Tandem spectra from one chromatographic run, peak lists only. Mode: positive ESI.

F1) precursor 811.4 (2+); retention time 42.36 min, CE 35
308.2 : 2
456.2 : 2
666.0 : 13
667.0 : 2
680.0 : 45
681.0 : 9
722.6 : 12
723.6 : 3
727.8 : 5
736.6 : 100
737.4 : 15
787.9 : 9
788.6 : 15
793.3 : 5
794.1 : 5
801.5 : 2
994.4 : 3
995.4 : 2
1065.5 : 9
1066.5 : 4
1164.6 : 16
1165.5 : 9
1166.5 : 3
1221.6 : 7
1222.6 : 6

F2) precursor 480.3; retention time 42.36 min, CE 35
265.2 : 2
308.3 : 2
339.3 : 84
419.2 : 10
462.1 : 100

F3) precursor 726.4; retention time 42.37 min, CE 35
273.1 : 3
307.1 : 6
344.1 : 2
374.4 : 8
400.2 : 2
427.5 : 8
455.2 : 9
473.5 : 3
520.7 : 6
554.1 : 7
564.2 : 3
606.3 : 13
608.3 : 36
609.3 : 100
628.5 : 4
668.9 : 8
675.3 : 6
690.3 : 4
709.4 : 7

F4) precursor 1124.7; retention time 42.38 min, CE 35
994.6 : 8
995.7 : 6
1037.7 : 4
1038.7 : 3
1065.6 : 100
1066.7 : 85
1095.7 : 3
1096.8 : 3
1105.7 : 25
1106.7 : 20

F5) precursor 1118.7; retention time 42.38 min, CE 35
586.3 : 62
681.4 : 42
722.7 : 19
738.2 : 86
775.7 : 100
781.8 : 54
795.7 : 24
885.6 : 11
890.7 : 93
899.6 : 20
1091.4 : 53

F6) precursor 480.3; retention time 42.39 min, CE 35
308.6 : 2
339.3 : 86
419.2 : 11
462.2 : 100

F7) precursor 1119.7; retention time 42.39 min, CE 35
429.5 : 40
459.3 : 24
542.2 : 29
586.6 : 100
623.4 : 45
644.3 : 17
673.5 : 22
764.4 : 32
795.7 : 74
819.1 : 92
988.4 : 27
1009.2 : 69
1061.4 : 32
1091.7 : 85

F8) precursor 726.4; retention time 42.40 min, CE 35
236.6 : 4
308.6 : 4
312.6 : 3
413.2 : 6
415.4 : 3
514.6 : 4
527.1 : 9
534.4 : 4
537.4 : 13
588.4 : 7
591.1 : 5
603.3 : 3
606.3 : 5
608.2 : 32
609.3 : 100
627.5 : 7
646.3 : 13
662.4 : 5
665.5 : 7
667.7 : 4
668.6 : 4
682.8 : 3
685.5 : 5
697.9 : 5
703.0 : 3
707.5 : 4
711.7 : 9
712.4 : 3

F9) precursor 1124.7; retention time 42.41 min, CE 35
863.7 : 2
994.6 : 7
995.6 : 7
1037.7 : 3
1038.7 : 4
1065.6 : 89
1066.6 : 100
1095.6 : 3
1096.6 : 4
1105.7 : 20
1106.7 : 25

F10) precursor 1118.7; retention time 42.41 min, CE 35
681.4 : 86
685.3 : 100
949.4 : 82
1037.9 : 48
1062.0 : 99
1071.8 : 31
1091.4 : 30

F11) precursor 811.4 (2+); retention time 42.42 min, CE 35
308.2 : 3
666.0 : 13
666.8 : 2
679.8 : 18
680.5 : 41
681.4 : 3
722.8 : 15
723.6 : 3
727.7 : 4
736.7 : 100
737.5 : 26
780.5 : 2
787.8 : 6
788.5 : 14
789.1 : 6
793.3 : 6
794.1 : 7
801.7 : 5
994.5 : 4
995.5 : 2
1065.6 : 4
1066.5 : 4
1067.6 : 3
1164.6 : 13
1165.6 : 14
1166.6 : 4
1221.5 : 6
1222.6 : 7

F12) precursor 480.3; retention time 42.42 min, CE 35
265.3 : 3
339.3 : 81
419.1 : 7
462.1 : 100

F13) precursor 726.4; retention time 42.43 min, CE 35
206.0 : 8
220.2 : 4
357.3 : 5
378.2 : 15
379.6 : 22
387.6 : 6
393.4 : 16
413.2 : 5
427.4 : 5
453.5 : 9
465.3 : 5
472.2 : 5
527.6 : 9
540.2 : 11
562.5 : 42
583.0 : 6
606.3 : 4
608.4 : 25
609.4 : 100
650.6 : 4
667.3 : 4
681.5 : 9
698.4 : 14
707.4 : 29
708.2 : 23
710.0 : 9
712.1 : 9
724.7 : 9

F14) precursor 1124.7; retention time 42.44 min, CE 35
863.5 : 2
994.6 : 6
995.6 : 6
1037.7 : 3
1038.6 : 3
1065.7 : 100
1066.6 : 83
1095.6 : 3
1096.7 : 3
1105.7 : 24
1106.7 : 20

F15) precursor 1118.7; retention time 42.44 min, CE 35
465.8 : 57
718.4 : 100
779.4 : 58
817.8 : 11
827.4 : 10
918.7 : 25
933.9 : 24
1076.7 : 29
1082.8 : 16
1091.9 : 60

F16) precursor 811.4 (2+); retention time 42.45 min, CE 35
666.1 : 12
667.0 : 5
679.9 : 20
680.5 : 31
722.3 : 6
723.2 : 7
727.7 : 3
728.5 : 4
736.6 : 100
737.5 : 21
788.1 : 16
789.0 : 7
792.7 : 2
793.8 : 10
794.5 : 3
801.7 : 4
802.6 : 3
994.4 : 3
995.5 : 2
1065.5 : 7
1066.5 : 4
1164.6 : 14
1165.6 : 12
1166.6 : 3
1221.6 : 6
1222.7 : 4

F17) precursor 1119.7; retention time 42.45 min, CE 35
445.3 : 12
472.4 : 26
536.4 : 47
722.7 : 13
785.2 : 54
876.2 : 44
920.4 : 19
942.5 : 25
958.7 : 100
983.6 : 28
1006.0 : 29
1009.9 : 77
1017.1 : 16
1020.5 : 35
1090.8 : 95
1091.6 : 70
1092.6 : 40
1101.7 : 76

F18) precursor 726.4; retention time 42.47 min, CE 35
283.9 : 3
319.5 : 5
349.4 : 4
366.9 : 3
369.7 : 9
419.4 : 4
434.3 : 7
470.0 : 6
511.6 : 8
515.2 : 4
541.5 : 8
571.2 : 5
606.4 : 15
608.3 : 21
609.3 : 100
612.2 : 5
618.6 : 3
625.5 : 4
639.4 : 5
664.7 : 11
680.0 : 12
685.3 : 2
702.7 : 3
708.5 : 18

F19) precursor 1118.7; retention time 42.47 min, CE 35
491.4 : 36
499.9 : 26
777.4 : 17
799.2 : 7
863.7 : 57
920.7 : 47
1091.7 : 100
1100.7 : 10
1101.9 : 21

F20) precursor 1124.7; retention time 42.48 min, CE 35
863.5 : 2
994.6 : 8
995.7 : 6
1037.6 : 3
1038.7 : 5
1065.7 : 100
1066.6 : 92
1095.6 : 4
1096.7 : 3
1105.7 : 24
1106.6 : 23

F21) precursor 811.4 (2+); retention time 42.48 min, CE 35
308.3 : 3
665.9 : 6
666.5 : 5
680.1 : 47
681.0 : 9
722.7 : 11
723.5 : 3
727.7 : 6
728.7 : 3
736.7 : 100
737.6 : 15
780.2 : 2
788.2 : 18
789.0 : 5
792.9 : 4
793.7 : 10
801.8 : 4
994.4 : 3
1065.5 : 5
1066.6 : 5
1164.6 : 17
1165.6 : 12
1166.7 : 3
1221.6 : 4
1222.6 : 7
1223.6 : 2

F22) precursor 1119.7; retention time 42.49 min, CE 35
475.6 : 100
535.1 : 56
586.5 : 20
644.2 : 12
654.3 : 65
732.9 : 39
737.5 : 12
775.8 : 93
808.9 : 10
840.6 : 26
906.4 : 17
919.2 : 43
956.5 : 18
962.4 : 60
964.8 : 82
1058.9 : 18
1062.6 : 14
1089.6 : 23
1090.5 : 30
1092.1 : 61
1093.0 : 13
1102.5 : 66

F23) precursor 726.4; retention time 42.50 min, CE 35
317.2 : 6
318.2 : 6
396.3 : 4
436.1 : 9
451.0 : 8
500.3 : 6
513.1 : 4
519.5 : 10
520.5 : 9
580.5 : 8
589.3 : 4
606.4 : 4
608.7 : 55
609.4 : 100
610.2 : 4
612.5 : 4
614.6 : 3
616.2 : 5
624.8 : 19
634.5 : 10
640.4 : 3
667.5 : 14
680.4 : 5
685.7 : 11
698.2 : 17
707.5 : 38
708.3 : 14
710.0 : 6

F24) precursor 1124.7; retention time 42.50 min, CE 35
863.6 : 2
994.6 : 6
995.6 : 7
1037.6 : 2
1038.6 : 4
1065.7 : 71
1066.6 : 100
1095.6 : 2
1096.7 : 3
1105.7 : 15
1106.6 : 24

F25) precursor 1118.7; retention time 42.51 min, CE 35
486.5 : 73
800.0 : 21
850.3 : 8
905.6 : 100
919.4 : 70
920.7 : 41
971.0 : 58
985.5 : 24
1008.5 : 35
1060.6 : 18
1089.8 : 40
1090.9 : 60

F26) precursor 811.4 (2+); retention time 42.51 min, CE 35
456.2 : 3
538.4 : 2
626.3 : 2
666.2 : 14
667.0 : 4
680.2 : 49
681.0 : 12
722.7 : 12
723.4 : 5
727.7 : 3
728.5 : 3
736.7 : 100
737.5 : 20
788.2 : 22
789.0 : 4
793.5 : 14
794.5 : 3
801.9 : 4
994.5 : 4
995.6 : 3
1065.5 : 7
1066.5 : 7
1164.6 : 12
1165.6 : 14
1166.7 : 4
1221.5 : 5
1222.6 : 8
1223.6 : 3

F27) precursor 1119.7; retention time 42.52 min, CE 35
570.4 : 6
617.9 : 11
653.7 : 18
670.2 : 38
749.5 : 10
796.6 : 4
820.8 : 55
877.6 : 9
878.6 : 29
913.8 : 7
916.7 : 16
988.3 : 100
1002.6 : 16
1019.9 : 15
1047.7 : 19
1059.5 : 15
1061.6 : 29
1075.6 : 10
1091.7 : 71
1101.6 : 29
1105.3 : 42

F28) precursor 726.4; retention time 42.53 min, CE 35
323.2 : 8
352.0 : 10
363.5 : 8
376.3 : 8
381.9 : 6
395.1 : 7
400.3 : 9
425.6 : 7
433.3 : 6
490.1 : 6
560.9 : 14
578.1 : 14
587.4 : 18
607.6 : 18
608.5 : 59
609.5 : 100
613.3 : 11
627.7 : 10
655.7 : 5
666.5 : 6
679.3 : 12
680.0 : 5
681.5 : 5
685.4 : 23
689.1 : 6
697.4 : 12
707.3 : 49
708.4 : 15

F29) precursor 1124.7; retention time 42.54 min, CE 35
863.5 : 3
864.6 : 2
994.6 : 7
995.7 : 6
1037.6 : 3
1038.8 : 6
1065.7 : 95
1066.6 : 100
1095.6 : 4
1096.8 : 4
1105.7 : 21
1106.7 : 28

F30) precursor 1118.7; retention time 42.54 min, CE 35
619.2 : 100
795.9 : 11
817.0 : 74
878.8 : 26
931.1 : 57
946.3 : 25
1008.7 : 73
1074.7 : 32
1101.3 : 15
1118.8 : 7

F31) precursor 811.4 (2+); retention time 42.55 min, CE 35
666.1 : 13
666.9 : 3
679.8 : 15
680.5 : 35
681.5 : 4
722.6 : 13
723.5 : 2
727.8 : 4
728.5 : 3
736.6 : 100
737.5 : 24
788.0 : 8
788.6 : 14
792.7 : 3
793.8 : 9
801.9 : 6
994.3 : 3
1065.5 : 6
1066.6 : 4
1164.5 : 12
1165.6 : 13
1166.6 : 4
1221.5 : 5
1222.6 : 4
1223.6 : 2

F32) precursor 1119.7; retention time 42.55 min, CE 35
404.5 : 23
521.1 : 26
681.2 : 18
763.6 : 38
765.2 : 49
795.3 : 77
914.2 : 62
920.4 : 34
948.7 : 100
1008.7 : 81
1092.0 : 48
1092.9 : 22

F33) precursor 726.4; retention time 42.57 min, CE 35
385.4 : 3
399.4 : 5
404.5 : 9
409.1 : 6
412.7 : 3
417.6 : 8
421.2 : 5
487.4 : 5
490.5 : 11
492.1 : 6
506.6 : 4
513.6 : 4
524.5 : 4
527.5 : 6
584.1 : 11
585.4 : 13
606.2 : 5
608.4 : 52
609.3 : 100
666.5 : 6
681.9 : 5
685.4 : 11
695.8 : 7
698.3 : 10
703.3 : 3
707.2 : 7
708.7 : 6
709.7 : 6

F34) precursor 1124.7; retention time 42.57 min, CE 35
863.6 : 3
994.6 : 5
995.6 : 8
1037.7 : 3
1038.7 : 4
1065.7 : 81
1066.6 : 100
1067.6 : 2
1095.6 : 3
1096.6 : 4
1105.6 : 20
1106.6 : 26

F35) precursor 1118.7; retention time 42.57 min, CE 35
520.1 : 8
575.6 : 8
621.0 : 16
799.4 : 10
893.2 : 17
895.8 : 26
901.5 : 52
962.5 : 23
1076.0 : 22
1091.7 : 44
1100.4 : 100
1101.3 : 24

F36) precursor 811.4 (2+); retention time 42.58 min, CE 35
308.2 : 3
538.3 : 2
666.1 : 11
667.1 : 4
672.1 : 2
680.1 : 56
681.1 : 15
722.8 : 10
723.5 : 4
728.0 : 4
736.3 : 32
737.0 : 100
737.9 : 3
788.5 : 27
792.7 : 2
793.6 : 10
802.3 : 4
994.4 : 3
995.5 : 3
1065.5 : 6
1066.5 : 6
1164.6 : 14
1165.6 : 15
1166.7 : 5
1221.6 : 5
1222.6 : 7
1223.5 : 4

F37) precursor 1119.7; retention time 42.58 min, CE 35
375.2 : 7
554.5 : 8
680.2 : 18
716.3 : 21
817.6 : 24
921.1 : 24
930.9 : 24
957.3 : 9
962.1 : 26
1006.8 : 68
1061.5 : 24
1091.6 : 100
1101.8 : 5

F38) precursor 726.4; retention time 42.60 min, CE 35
222.2 : 5
238.3 : 5
320.3 : 3
341.0 : 10
441.5 : 3
444.6 : 7
455.3 : 6
504.4 : 4
515.2 : 7
518.4 : 3
545.3 : 5
579.6 : 3
608.3 : 54
609.3 : 100
615.6 : 17
619.2 : 4
622.3 : 9
635.2 : 4
640.4 : 13
662.7 : 5
679.8 : 5
685.8 : 3
690.3 : 22
694.1 : 7
704.9 : 5
707.4 : 27
708.4 : 21
726.2 : 6

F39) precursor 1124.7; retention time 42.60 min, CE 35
994.6 : 7
995.6 : 7
1037.7 : 3
1038.6 : 5
1065.7 : 79
1066.7 : 100
1095.7 : 3
1096.7 : 4
1105.7 : 17
1106.6 : 27

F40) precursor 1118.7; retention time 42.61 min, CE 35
484.6 : 27
486.1 : 40
616.1 : 56
623.5 : 49
665.5 : 21
763.5 : 30
779.5 : 64
866.4 : 73
877.7 : 39
962.5 : 100
969.6 : 48
994.8 : 17
1058.9 : 32
1089.6 : 24
1090.5 : 20

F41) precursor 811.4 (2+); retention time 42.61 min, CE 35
308.3 : 3
439.2 : 3
538.2 : 2
666.1 : 14
666.8 : 4
679.8 : 20
680.5 : 34
722.7 : 11
723.4 : 3
727.6 : 2
728.5 : 2
736.7 : 100
737.5 : 14
787.8 : 6
788.5 : 14
789.4 : 2
793.1 : 5
794.0 : 5
801.8 : 3
994.5 : 3
995.5 : 3
1065.5 : 6
1066.6 : 6
1164.6 : 14
1165.6 : 16
1166.6 : 4
1221.7 : 5
1222.6 : 4

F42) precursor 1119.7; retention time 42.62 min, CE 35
668.2 : 82
703.7 : 48
777.2 : 69
781.2 : 64
863.3 : 14
895.8 : 41
962.8 : 69
1000.7 : 25
1008.9 : 34
1076.1 : 100
1087.1 : 34
1091.7 : 88
1093.1 : 64

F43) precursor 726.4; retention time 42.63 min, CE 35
242.3 : 4
327.2 : 3
333.0 : 3
413.2 : 5
415.3 : 10
430.9 : 4
455.2 : 5
466.7 : 8
473.5 : 7
479.4 : 17
490.4 : 4
524.4 : 5
528.2 : 14
529.6 : 4
543.5 : 8
544.6 : 13
578.4 : 3
595.5 : 7
608.3 : 49
609.4 : 100
628.3 : 7
639.9 : 6
685.2 : 10
698.0 : 6
708.5 : 15
709.7 : 8

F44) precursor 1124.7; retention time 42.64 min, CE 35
863.5 : 2
994.6 : 7
995.7 : 5
1037.7 : 3
1038.7 : 3
1065.7 : 100
1066.6 : 82
1095.6 : 3
1096.7 : 3
1105.7 : 22
1106.6 : 21

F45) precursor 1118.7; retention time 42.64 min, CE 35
392.1 : 81
535.7 : 21
776.2 : 31
828.9 : 47
919.8 : 19
942.8 : 41
1003.8 : 32
1008.6 : 16
1086.4 : 65
1089.9 : 100

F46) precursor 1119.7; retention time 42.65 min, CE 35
395.3 : 14
555.2 : 6
562.3 : 22
649.2 : 68
654.5 : 4
655.4 : 31
665.0 : 18
732.6 : 6
779.7 : 12
876.2 : 20
914.6 : 15
920.7 : 6
967.8 : 22
1008.8 : 38
1092.0 : 100
1101.8 : 22

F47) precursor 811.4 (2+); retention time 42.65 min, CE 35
308.2 : 4
439.1 : 3
456.2 : 3
666.0 : 16
666.9 : 5
680.1 : 74
681.0 : 13
722.4 : 9
723.1 : 13
727.6 : 6
736.3 : 81
737.0 : 100
788.2 : 30
789.0 : 4
793.2 : 11
793.9 : 7
794.5 : 3
801.8 : 9
994.4 : 6
995.5 : 3
1065.5 : 12
1066.5 : 6
1067.5 : 3
1164.5 : 27
1165.5 : 14
1166.5 : 6
1221.7 : 10
1222.6 : 8

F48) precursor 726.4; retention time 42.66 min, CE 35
334.2 : 8
338.5 : 5
368.4 : 6
423.3 : 7
445.2 : 10
458.8 : 2
468.3 : 3
500.6 : 3
529.4 : 5
534.3 : 8
554.3 : 7
564.5 : 4
568.0 : 4
578.7 : 3
606.7 : 4
608.3 : 72
609.3 : 100
612.6 : 7
627.7 : 3
640.5 : 5
649.3 : 7
671.7 : 4
683.3 : 3
685.5 : 27
697.1 : 5
707.4 : 16
708.6 : 25
709.4 : 9

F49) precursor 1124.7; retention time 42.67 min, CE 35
863.5 : 3
994.6 : 7
995.6 : 6
1037.7 : 3
1038.7 : 4
1065.7 : 85
1066.6 : 100
1095.7 : 3
1096.7 : 4
1105.7 : 21
1106.6 : 24

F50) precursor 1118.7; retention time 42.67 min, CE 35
425.9 : 27
427.4 : 65
486.6 : 22
682.6 : 59
749.7 : 45
763.8 : 100
794.3 : 77
962.7 : 68
1015.9 : 33

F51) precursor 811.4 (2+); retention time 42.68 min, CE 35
308.2 : 4
456.3 : 2
555.4 : 2
666.1 : 16
666.9 : 4
671.8 : 3
680.1 : 73
681.0 : 15
722.5 : 11
723.2 : 9
727.8 : 6
736.3 : 71
737.0 : 100
738.0 : 3
788.2 : 28
789.1 : 6
792.7 : 3
793.8 : 11
801.9 : 9
994.4 : 6
995.5 : 3
1065.5 : 9
1066.5 : 7
1164.5 : 21
1165.6 : 18
1166.7 : 5
1221.6 : 9
1222.6 : 9
